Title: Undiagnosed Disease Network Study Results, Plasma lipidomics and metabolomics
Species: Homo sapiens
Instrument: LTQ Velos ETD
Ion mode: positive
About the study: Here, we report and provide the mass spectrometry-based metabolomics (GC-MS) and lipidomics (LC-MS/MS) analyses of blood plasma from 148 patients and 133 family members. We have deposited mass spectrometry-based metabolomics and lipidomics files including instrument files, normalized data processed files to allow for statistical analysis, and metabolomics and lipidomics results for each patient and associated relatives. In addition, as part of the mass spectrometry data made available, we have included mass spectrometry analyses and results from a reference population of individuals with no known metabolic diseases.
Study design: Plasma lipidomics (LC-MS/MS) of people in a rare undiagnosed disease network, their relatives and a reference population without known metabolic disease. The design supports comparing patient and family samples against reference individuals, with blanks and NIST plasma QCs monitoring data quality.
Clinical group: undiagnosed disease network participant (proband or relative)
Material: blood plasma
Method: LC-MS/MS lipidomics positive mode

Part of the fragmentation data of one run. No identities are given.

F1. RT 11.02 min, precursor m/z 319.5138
Intense (>50%) at m/z 111.1122 127.0610 151.0343 190.9644 283.2199 301.3491.
Moderate (15-50%) at m/z 191.9517 241.9091 277.0673 284.3170 285.3001 302.2065 303.2223.
Faint (<15%) at m/z 72.1005 78.0467 81.0813 85.0028 107.8958 124.1165 156.1557 189.1473 193.1019 204.2383 211.1808 234.9764 245.1123 259.1378 261.0538 273.2770 274.9467 278.9865 287.3441 296.8882.

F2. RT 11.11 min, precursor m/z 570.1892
Intense (>50%) at m/z 521.0115.
Moderate (15-50%) at m/z 373.1483 477.3248.
Faint (<15%) at m/z 371.0705 372.0756 478.3317 505.1611 553.3832.

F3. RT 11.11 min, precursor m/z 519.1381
Intense (>50%) at m/z 149.0448 281.0512 299.0619.
Moderate (15-50%) at m/z 221.0850 326.9669 344.9756 415.0364.
Faint (<15%) at m/z 100.9300 147.0655 167.0553 192.1482 219.8129 223.0642 266.8456 341.0162 342.0633 359.0296 361.2717 396.3602 426.9613 451.5341.

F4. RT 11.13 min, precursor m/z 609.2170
Intense (>50%) at m/z 591.3937 592.4776.
Moderate (15-50%) at m/z 309.2494 473.1624 548.3705 549.3885 573.6224 590.5323.
Faint (<15%) at m/z 197.0402 286.7233 293.1420 321.2144 323.3021 388.4446 409.1928 421.2877 431.4426 437.0494 477.3066 479.3403 490.4304 493.3539 497.4366 524.0385 527.2132 531.4504 537.2906 550.7332 551.4720 553.2961 561.2792 563.3584 568.1685 574.6131 582.3553 600.2057.

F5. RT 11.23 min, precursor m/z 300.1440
Intense (>50%) at m/z 282.1327 283.1343.
Moderate (15-50%) at m/z 150.0892 152.0170.
Faint (<15%) at m/z 106.0674 123.1660 168.2102 201.0050 238.2221 240.1175 241.0636 258.7643 265.1773.

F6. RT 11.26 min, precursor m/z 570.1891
Intense (>50%) at m/z 477.3249.
Moderate (15-50%) at m/z 338.1426 339.3010 431.4012 476.3340 478.3913 521.0605.
Faint (<15%) at m/z 340.2645 371.1918 373.0610 429.2956 430.2985 432.3610 551.3590 552.4136 553.4242.

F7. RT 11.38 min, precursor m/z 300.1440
Intense (>50%) at m/z 282.2899 283.2790.
Moderate (15-50%) at m/z 147.0363 194.1784 241.0117 257.0364 259.0006 264.2383.
Faint (<15%) at m/z 116.0159 123.1513 155.9722 165.1472 165.8114 189.8529 191.9023 205.0175 208.0983 208.9563 236.0048 237.2201 242.1408 242.7734 254.1961 255.1614.

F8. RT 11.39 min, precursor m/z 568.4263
Intense (>50%) at m/z 476.2657.
Moderate (15-50%) at m/z 338.2135.
Faint (<15%) at m/z 429.3265 430.2773 550.3180.

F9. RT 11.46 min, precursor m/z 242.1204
Intense (>50%) at m/z 182.1465 224.1620.
Moderate (15-50%) at m/z 169.0675 183.0470 185.1302 196.1573 200.1870 200.9693 214.1189 223.0891 225.1614.
Faint (<15%) at m/z 98.0938 106.0908 113.0667 135.9315 142.0146 154.1870 167.1133 176.0976 205.2171 210.2670.

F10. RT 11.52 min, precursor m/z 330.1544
Intense (>50%) at m/z 207.1727.
Moderate (15-50%) at m/z 145.1131 186.0355 268.3114 269.3136 313.1733.
Faint (<15%) at m/z 123.1478 124.0825 182.1940 183.0773 187.1186 215.1426 225.1865 227.2504 230.1725 252.0353 254.1411 270.2027 272.3000 288.0276 295.2172 311.2383 321.0104.

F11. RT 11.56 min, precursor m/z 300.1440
Intense (>50%) at m/z 283.1516.
Moderate (15-50%) at m/z 198.9571 282.0338.
Faint (<15%) at m/z 150.1008 177.0123 194.1638 227.9568 240.2735 242.0420 244.0844 258.1925 268.1059.

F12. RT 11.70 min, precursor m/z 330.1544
Intense (>50%) at m/z 207.0108.
Moderate (15-50%) at m/z 185.9692 268.2841 269.1378 312.2537 313.0811.
Faint (<15%) at m/z 197.0932 255.2327 256.1967 258.1043 270.0567 270.9652 272.1377 295.1252 302.8433.

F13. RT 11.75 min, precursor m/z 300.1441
Intense (>50%) at m/z 283.0768.
Moderate (15-50%) at m/z 272.1351.
Faint (<15%) at m/z 124.0069 139.1505 153.0138 167.9782 170.0357 211.1210 212.1914 214.9679 226.1153 233.0597 242.2479 257.9084 265.2072 276.9388.

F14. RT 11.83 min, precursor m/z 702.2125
Intense (>50%) at m/z 355.0705.
Moderate (15-50%) at m/z 223.0639 281.0518 285.0092 299.0620 341.0176 359.0274.
Faint (<15%) at m/z 91.8612 143.1189 150.1278 225.0417 267.0017 429.0897 520.2245 558.1392 608.4716 692.3511.

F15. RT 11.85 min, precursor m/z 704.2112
Intense (>50%) at m/z 357.0928 431.1125 447.1166 669.0562.
Moderate (15-50%) at m/z 299.1558 355.0381 356.0360 371.0635 372.1632 372.9819 429.0872 430.1546 445.0763 446.1127.
Faint (<15%) at m/z 207.1212 208.9014 223.0683 223.9882 224.9552 266.1904 267.0853 281.0055 283.0666 297.0981 301.1068 315.1828 503.1760 653.2083 667.9266 686.1022.

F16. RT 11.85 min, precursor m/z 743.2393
Intense (>50%) at m/z 184.0278 683.5544 708.3213 724.5986 725.6458.
Moderate (15-50%) at m/z 282.9560 319.2672 349.1763 370.8482 379.2085 385.4171 455.0816 472.1550 521.0571 557.6356 571.3229 585.3544 596.3472 607.8207 609.3822 613.3813 615.4088 627.2748 629.5992 646.1150 654.5236 658.7971 669.6768 674.8824 684.5325 685.3807 697.6473 698.7263 707.3514 710.3502 726.5675.

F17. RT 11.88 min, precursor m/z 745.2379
Intense (>50%) at m/z 679.4193 727.5129.
Moderate (15-50%) at m/z 184.0960 223.0035 281.1569 308.1860 312.7444 374.3353 423.1704 467.2629 514.4269 545.5653 660.2653 676.5123.
Faint (<15%) at m/z 255.0719 289.1464 295.2613 307.2238 356.2431 377.2307 459.4797 517.4047 519.1336 557.1945 561.1232 617.2654 630.8400 663.5844 671.9258 677.6910 682.3752 683.9885 685.4214 699.6954 701.7577 728.4854.

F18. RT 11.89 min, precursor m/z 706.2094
Intense (>50%) at m/z 449.0983 671.0411.
Moderate (15-50%) at m/z 225.1255 299.1124 357.2423 359.0811 371.0175 372.1183 373.0869 374.1543 375.0974 429.2755 431.0729 432.2143 433.0532 447.1376 448.1489 689.0851.
Faint (<15%) at m/z 225.9714 280.9491 282.9915 301.1940 318.7469 343.0281 356.1157 358.0923 445.0273 446.0655 521.0811 522.1637 531.4892 576.4690 654.9122 668.0501 679.3434 687.5145.

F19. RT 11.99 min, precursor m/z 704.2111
Intense (>50%) at m/z 431.0787 447.1125 669.0438.
Moderate (15-50%) at m/z 223.1123 355.1010 357.0799 371.0518 372.1495 373.1313 429.1141 430.0485 445.1048 446.0568 653.1306.
Faint (<15%) at m/z 224.0037 225.0864 261.3203 281.0872 297.1816 340.9613 356.1949 360.9971 518.7161 521.2557 613.5467 629.5568 646.5541 686.1105 686.9784.

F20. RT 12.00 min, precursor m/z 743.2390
Intense (>50%) at m/z 683.2792 685.3400.
Moderate (15-50%) at m/z 270.9293 402.4312 537.0938 607.0568 629.3460 687.1011 701.0114 708.4467 725.0936 725.7117.
Faint (<15%) at m/z 225.1152 280.9968 299.1010 307.2780 309.2501 312.2015 337.1903 381.3664 456.9237 475.1788 491.3808 521.0341 538.1697 540.5821 543.3447 583.3104 608.2574 623.6619 627.2772 629.9807 658.1195 684.2203 715.7862 734.3492.

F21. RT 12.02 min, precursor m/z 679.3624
Intense (>50%) at m/z 465.1285 607.2720 619.2750 623.3447 661.5009 662.5353.
Moderate (15-50%) at m/z 291.3534 369.2966 503.2994 505.6110 545.1451 621.4646 633.4695 636.7639 643.6091 645.4791 651.5381.
Faint (<15%) at m/z 183.8836 274.9307 283.2116 305.1982 337.1980 471.4525 473.3044 489.1714 521.3635 533.3918 536.4001 559.7039 565.9679 576.2505 580.4855 613.4181 638.3856 641.2196 650.6648.

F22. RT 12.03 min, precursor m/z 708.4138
Intense (>50%) at m/z 184.0730 621.3076.
Moderate (15-50%) at m/z 118.0948 119.0152 159.8419 171.1941 237.7811 268.0201 272.0632 276.2925 501.3717 554.3065 585.3964 659.2911 689.5880.

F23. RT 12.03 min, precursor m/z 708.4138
Intense (>50%) at m/z 621.2787.
Moderate (15-50%) at m/z 690.5989.
Faint (<15%) at m/z 650.5447 672.9108 681.2798.

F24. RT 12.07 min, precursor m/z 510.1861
Intense (>50%) at m/z 223.0520 510.1885.
Moderate (15-50%) at m/z 224.0552 237.0794 239.0759 279.1143 280.1175 453.1224 454.1258.
Faint (<15%) at m/z 238.0804 241.0626 242.0656 297.1252 298.1291 397.0596 398.0646.

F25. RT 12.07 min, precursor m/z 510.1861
Intense (>50%) at m/z 453.0656 461.0942.
Moderate (15-50%) at m/z 237.0422 239.0595 454.0835.
Faint (<15%) at m/z 223.0157 238.0424 279.0777 460.2932.

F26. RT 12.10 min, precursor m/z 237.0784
Intense (>50%) at m/z 219.1825.
Moderate (15-50%) at m/z 151.0958 195.0079 195.9772 224.7827.
Faint (<15%) at m/z 105.0052 109.0291 136.0971 138.1038 159.9088 163.1663 175.0850 179.0362 203.0760 218.2268.

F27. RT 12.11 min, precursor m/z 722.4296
Intense (>50%) at m/z 705.4026.
Moderate (15-50%) at m/z 575.3347 637.3328 659.2718 661.6156 665.1830 666.1787 681.1366 704.4175.
Faint (<15%) at m/z 181.0465 241.2357 297.2033 330.1867 335.3052 377.1561 380.2085 467.0249 475.1931 517.1342 532.2975 533.2755 542.8817 555.0793 620.1434 621.2052 630.0925 640.5836 654.5010 660.4666 662.5928 663.3409 664.5759 667.1898 685.8032 687.6971 703.3857.

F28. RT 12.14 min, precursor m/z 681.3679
Intense (>50%) at m/z 622.3071.
Moderate (15-50%) at m/z 621.2826.
Faint (<15%) at m/z 607.4562 625.3629 628.4778 639.4308 662.5781 663.4722 672.7442.

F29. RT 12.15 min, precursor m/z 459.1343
Intense (>50%) at m/z 237.0794.
Moderate (15-50%) at m/z 163.0605.
Faint (<15%) at m/z 149.0448 221.0844 281.0512 285.0098 299.0618 355.0700.

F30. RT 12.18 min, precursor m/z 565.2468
Intense (>50%) at m/z 509.1449.
Moderate (15-50%) at m/z 335.1169.
Faint (<15%) at m/z 271.1718 279.0955 453.0781.

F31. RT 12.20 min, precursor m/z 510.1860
Intense (>50%) at m/z 237.0793 239.0757.
Moderate (15-50%) at m/z 238.0798 510.1879.
Faint (<15%) at m/z 223.0519 224.0554 453.1238 454.1253.

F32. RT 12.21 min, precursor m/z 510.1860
Intense (>50%) at m/z 461.1096.
Moderate (15-50%) at m/z 237.1007 454.0826.
Faint (<15%) at m/z 238.0482 239.0604 453.1365 460.2412.

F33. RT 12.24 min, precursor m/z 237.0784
Intense (>50%) at m/z 219.1308.
Moderate (15-50%) at m/z 104.1424.
Faint (<15%) at m/z 123.1092 140.1029 149.0810 151.8446 159.1116 172.1332 179.1868 180.0659 192.1799 195.2068 227.9497.

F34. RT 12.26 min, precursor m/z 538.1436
Intense (>50%) at m/z 104.1068.
Faint (<15%) at m/z 184.0733.

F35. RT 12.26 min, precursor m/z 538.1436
Intense (>50%) at m/z 520.9728.
Faint (<15%) at m/z 461.3828 478.3530 479.1271 505.0299 519.4320 528.9394.

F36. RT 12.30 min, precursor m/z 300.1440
Intense (>50%) at m/z 282.2034 283.3054.
Moderate (15-50%) at m/z 177.0988 212.1520 265.2057 285.3486.
Faint (<15%) at m/z 128.1432 132.9008 152.1172 166.9461 171.1156 200.2292 205.9465 214.1528 247.2701 253.2250 255.1389 256.3187 258.0314 258.7379 276.9023.

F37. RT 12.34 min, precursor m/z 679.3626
Intense (>50%) at m/z 661.5987 662.5388.
Moderate (15-50%) at m/z 536.2707 585.2363 591.5175 619.4310 620.5625 621.4764 623.4404 643.4439 644.3130.
Faint (<15%) at m/z 319.2919 321.2501 357.1934 397.2517 417.3324 475.2447 485.3122 491.3990 493.7186 505.4493 533.4620 549.3638 550.1946 567.3693 575.4747 583.7352 594.2477 603.6668 605.3339 617.4553 622.6288 633.6812 650.7692 660.8754 677.5159.

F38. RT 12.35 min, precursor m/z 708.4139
Intense (>50%) at m/z 689.4020 690.5036 691.4291.
Moderate (15-50%) at m/z 620.7179 621.5143 623.3585 632.4572 643.4805 646.8788 647.7718 648.5144 650.1249 672.2200 673.5311 680.0266 700.5289.
Faint (<15%) at m/z 270.1069 323.0932 363.1496 375.3387 403.1147 440.1648 491.4391 493.2194 520.5012 561.4119 567.0438 577.7036 578.3323 592.2778 607.2781 608.4195 622.5372 634.5467 651.0123 661.8510.

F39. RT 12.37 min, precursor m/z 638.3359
Intense (>50%) at m/z 582.3130 620.4564 621.3845 629.5554 638.3424.
Moderate (15-50%) at m/z 221.7713 503.1098 520.3083 526.3537 536.4718 553.6191 577.3229 578.3774 581.3576 603.5720 609.2130.
Faint (<15%) at m/z 175.1976 252.2625 265.0495 309.2518 359.0443 378.3495 381.2039 416.2540 501.2406 503.8813 538.3997 540.5443 543.5404 550.7759 560.8098 564.1407 576.4806 579.5792 580.7516 598.1997.

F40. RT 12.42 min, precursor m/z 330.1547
Intense (>50%) at m/z 207.1278.
Moderate (15-50%) at m/z 186.0052 268.2122 269.2123 312.2018 313.2627.
Faint (<15%) at m/z 124.1405 136.8369 145.0325 187.1716 206.1148 254.0187 258.1350 270.1300 272.1386 295.3622 302.7896 311.1788.
